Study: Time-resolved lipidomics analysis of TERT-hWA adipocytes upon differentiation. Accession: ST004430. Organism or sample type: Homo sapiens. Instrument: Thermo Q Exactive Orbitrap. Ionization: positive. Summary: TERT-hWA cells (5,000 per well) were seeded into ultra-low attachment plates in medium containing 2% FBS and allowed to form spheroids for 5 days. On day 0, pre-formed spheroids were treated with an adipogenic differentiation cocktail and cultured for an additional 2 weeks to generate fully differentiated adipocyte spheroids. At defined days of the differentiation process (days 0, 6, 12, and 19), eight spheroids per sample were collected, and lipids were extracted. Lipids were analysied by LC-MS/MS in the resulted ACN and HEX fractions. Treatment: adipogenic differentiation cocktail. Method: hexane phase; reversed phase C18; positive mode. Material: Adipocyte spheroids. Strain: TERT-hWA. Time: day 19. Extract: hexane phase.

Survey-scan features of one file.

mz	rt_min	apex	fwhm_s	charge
274.1711	17.18	7.5e4	349	-
1159.9098	17.18	6.6e4	24	1
848.7694	17.23	1.8e5	30	1
834.7542	17.23	9.8e4	27	1
828.8104	17.23	9.6e4	586	-
806.7223	17.23	8.4e4	48	1
822.7537	17.27	1.4e5	16	-
764.6051	17.27	7.5e4	13	-
764.7351	17.27	7.3e4	16	-
808.7403	17.27	7.3e4	11	-
385.2921	17.27	4.6e4	16	-
666.6892	17.27	4.5e4	24	-
840.7079	17.32	3.0e5	19	1
845.6637	17.32	1.8e5	19	1
861.6374	17.32	7.4e4	11	-
780.7068	17.32	7.4e4	19	-
310.9130	17.32	4.9e4	56	-
837.6391	17.36	2.5e5	37	1
845.7426	17.36	7.1e4	13	-
446.8882	17.41	6.9e4	710	-
604.7907	17.41	4.9e4	43	-
885.6699	17.45	2.1e5	11	1
304.3001	17.45	4.3e4	19	-
733.5754	17.50	2.8e5	16	1
900.7710	17.50	2.3e5	16	-
913.6698	17.50	2.1e5	13	1
546.8319	17.50	1.7e5	449	-
352.2482	17.50	6.5e4	164	-
726.6623	17.50	4.8e4	13	-
267.1205	17.50	4.6e4	54	-
334.3316	17.50	4.3e4	11	-
994.3313	17.54	1.6e5	11	1
626.8451	17.54	8.6e4	626	-
450.3583	17.54	6.0e4	107	-
408.2306	17.54	5.3e4	27	-
269.0745	17.54	4.8e4	32	-
478.1787	17.59	5.1e4	164	-
809.6639	17.63	2.3e5	21	1
425.2152	17.63	9.6e4	545	-
825.6376	17.63	8.4e4	16	-
